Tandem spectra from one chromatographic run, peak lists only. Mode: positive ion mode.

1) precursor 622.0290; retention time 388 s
           m/e  INTENSITY (%)
=============================
      393.9396              3
      394.9437              4
      455.9328              3
      456.9493              7
      476.9456              5
      477.9398              7
      478.9389             16
      539.9771             19
      540.9719            100
      557.9751              3
      558.9451             15

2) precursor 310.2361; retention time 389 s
           m/e  INTENSITY (%)
=============================
      109.1010              6
      239.1799              5
      257.1904             11
      274.2165              5
      275.2006             48
      292.2274             50
      293.2113            100

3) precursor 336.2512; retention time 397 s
           m/e  INTENSITY (%)
=============================
      222.0778              3
      236.1006             12
      237.0981              4
      276.1882             14
      304.1672            100
      318.2058             17
      319.2026              6

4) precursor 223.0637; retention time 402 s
           m/e  INTENSITY (%)
=============================
      177.1273              2
      192.9790              4
      205.1223              2
      205.1586              3
      207.0319             30
      209.0117             54
      210.9910             38
      212.9700              3
      223.0640            100

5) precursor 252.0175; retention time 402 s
           m/e  INTENSITY (%)
=============================
      229.0014            100
      230.9804              4
      230.9980             26
      247.0121             39
      248.9917              7
      249.0083             10

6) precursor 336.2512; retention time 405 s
           m/e  INTENSITY (%)
=============================
      222.1101             19
      276.1940              9
      304.1885             69
      317.2285             31
      318.2407            100

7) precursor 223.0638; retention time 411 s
           m/e  INTENSITY (%)
=============================
      207.0290            100
      208.9865             11

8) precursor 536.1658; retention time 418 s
           m/e  INTENSITY (%)
=============================
       91.0572             19
      149.0449             15
      167.0555             37
      223.0638              5
      225.0430              7
      239.0951              9
      281.0506             10
      283.0306              4
      299.0618            100
      344.9764             26
      359.0282             10
      415.0365              4

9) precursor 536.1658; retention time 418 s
           m/e  INTENSITY (%)
=============================
      281.0504             16
      299.0617            100
      359.0282              3
      415.0359             10
      503.1075             85
      519.1386             48

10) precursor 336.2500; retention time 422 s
           m/e  INTENSITY (%)
=============================
      192.0595              9
      206.0833             37
      208.0740             10
      210.0308              5
      222.1018              8
      224.0577              5
      236.1051              7
      250.1260              4
      276.1628              4
      290.1764              9
      300.1555              5
      301.1682              8
      304.1370              8
      318.1974            100
      319.1897             43

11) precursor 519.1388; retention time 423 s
           m/e  INTENSITY (%)
=============================
      144.8386              4
      144.9358              4
      195.0731              4
      220.9750              4
      228.9414              5
      246.2324              5
      256.9614              4
      270.9052              5
      281.0511             17
      284.8406              4
      299.0617            100
      326.3707              4
      332.2196             17
      352.9500              4
      359.0274              7
      415.0372             21
      444.1203              5
      450.9459              4
      501.3323              5
      503.1079             64
      508.8147              4

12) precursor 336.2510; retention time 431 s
           m/e  INTENSITY (%)
=============================
      180.0360              6
      194.0719              7
      208.0752             10
      222.0950             79
      224.0738             43
      236.1075              3
      238.1053              7
      278.1579              5
      301.2247              3
      304.1479              8
      318.2102            100
      319.1939             21

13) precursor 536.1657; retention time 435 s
           m/e  INTENSITY (%)
=============================
      239.0950              3
      281.0508             15
      283.0304              4
      299.0617            100
      359.0287              5
      415.0367             14
      503.1077             72
      519.1389             35

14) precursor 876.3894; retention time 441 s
           m/e  INTENSITY (%)
=============================
      392.1921              5
      650.2462             35
      721.2825            100
      858.3600             11

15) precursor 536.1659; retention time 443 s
           m/e  INTENSITY (%)
=============================
       91.0571             19
      149.0448             17
      167.0554             35
      223.0636              5
      225.0428              7
      239.0949             10
      281.0504             10
      283.0303              4
      299.0614            100
      300.0617             12
      344.9762             22
      345.9760              3
      359.0282              9
      415.0364              4

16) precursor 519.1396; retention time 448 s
           m/e  INTENSITY (%)
=============================
       73.0468              3
       91.0570             23
      149.0447             17
      167.0553             38
      225.0428              7
      239.0950              9
      281.0504             10
      283.0296              8
      299.0613            100
      344.9758             25
      359.0273              6

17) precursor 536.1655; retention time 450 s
           m/e  INTENSITY (%)
=============================
       91.0572             18
      149.0449             18
      167.0555             38
      223.0637              4
      225.0429              6
      239.0949              9
      281.0506             10
      283.0302              4
      299.0616            100
      300.0618             10
      344.9763             22
      345.9763              3
      359.0283             10
      415.0365              4

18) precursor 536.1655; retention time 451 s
           m/e  INTENSITY (%)
=============================
      281.0507             16
      283.0305              5
      299.0616            100
      300.0617             12
      359.0282              6
      415.0365             16
      503.1074             49
      504.1079             17
      519.1385             16
      520.1395              9

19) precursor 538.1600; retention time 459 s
           m/e  INTENSITY (%)
=============================
       73.0465              3
       91.0571             35
       93.0539              4
      114.0731              3
      149.0447             28
      150.0438              4
      151.0417              8
      167.0553             63
      168.0541              8
      169.0522             17
      221.0841              3
      223.0633              5
      225.0427             10
      225.0596              3
      227.0391              4
      239.0947             12
      241.0908              6
      281.0504              9
      283.0474              9
      285.0269              3
      299.0614             96
      300.0614             40
      301.0578            100
      344.9762             13
      345.9760             10
      346.9728             32
      359.0279              5
      360.0280              4
      361.0250             13
      417.0339              7

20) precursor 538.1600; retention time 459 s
           m/e  INTENSITY (%)
=============================
      281.0414             35
      282.0519             18
      283.0282             45
      417.0279              8
      505.0251            100
      520.9852             54

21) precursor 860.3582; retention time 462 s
           m/e  INTENSITY (%)
=============================
      261.0336             14
      278.0836             18
      280.3116              6
      392.1771             96
      393.2578             10
      423.2314              7
      440.3904             18
      441.2219             52
      442.1768             16
      459.3079              6
      469.2955              5
      478.2731              7
      532.3611              6
      623.2386              6
      677.2594              7
      703.4515              5
      704.4764              6
      736.3582              5
      745.2738              6
      747.1500              5
      815.5427             18
      816.4646             12
      821.6653              7
      823.2086             14
      824.7023              7
      827.7584             20
      828.9408             13
      829.6735              6
      831.4229             14
      832.3066            100
      833.3501             41
      841.5690             30
      843.4099              5
      844.5166              5
      845.6533              8
      848.7122              6

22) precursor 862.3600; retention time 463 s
           m/e  INTENSITY (%)
=============================
      278.0957             14
      279.0804              9
      279.0991              6
      280.0826              3
      295.1223              4
      392.1748             79
      393.1784             49
      394.1719             13
      441.1954             19
      442.2005             35
      443.2051             19
      582.2035              3
      624.2141              5
      625.2131              6
      652.2264              5
      737.3144              3
      833.3660             23
      834.3678            100
      844.3466              6

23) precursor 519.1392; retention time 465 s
           m/e  INTENSITY (%)
=============================
      239.0946              3
      281.0508             15
      283.0304              6
      299.0619            100
      318.2405             11
      359.0284              6
      415.0368             17
      503.1078             55

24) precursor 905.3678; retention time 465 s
           m/e  INTENSITY (%)
=============================
       86.0962              3
      140.0529              4
      156.1020              3
      172.1122             25
      184.0428             30
      211.0176              5
      231.0587             14
      235.0903              9
      267.0951              7
      279.0799             55
      285.1058            100
      296.1070              3
      302.1323             24
      393.1584              5
      485.2216              6

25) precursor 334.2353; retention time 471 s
           m/e  INTENSITY (%)
=============================
      150.0787             11
      165.1133              6
      180.0352              5
      192.0149             12
      194.0540             18
      206.0591             15
      208.1703              4
      222.0560             67
      299.2498              5
      306.2129            100
      316.2025             14
      317.2378             20

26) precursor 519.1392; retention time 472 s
           m/e  INTENSITY (%)
=============================
      281.0510             17
      283.0304              5
      299.0620            100
      318.2401              3
      320.2562              6
      359.0285              6
      415.0369             21
      503.1079             56

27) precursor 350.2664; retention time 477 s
           m/e  INTENSITY (%)
=============================
      208.1269             10
      315.2857              4
      318.2166            100
      332.2071             19
      333.2514             32

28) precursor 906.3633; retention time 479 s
           m/e  INTENSITY (%)
=============================
      392.1530              9
      650.2083              6
      721.2720             21
      834.3462             21
      844.3462            100
      862.3214             33

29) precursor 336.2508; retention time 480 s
           m/e  INTENSITY (%)
=============================
       81.0183              5
       94.0261              5
      220.1308            100
      221.1342             13
      277.2638              4
      278.2479              9
      295.2743             19
      336.2509             10

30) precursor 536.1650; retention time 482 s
           m/e  INTENSITY (%)
=============================
      281.0725             99
      298.9900              5
      341.0322              4
      415.0578             11
      503.0652            100
      519.0560             57

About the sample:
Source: Cyanobacteria
Mass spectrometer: LTQ Orbitrap Elite
Preparation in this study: LTQ Orbitrap Elite, high-resolution Orbitrap readout; targeted and DDA MS2 and MS3 with HCD and CID fragmentation.
Material: toronamide
Run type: standard
Method: MS2 CID and HCD
Dataset: Toronamide high-resolution MS2 and MS3
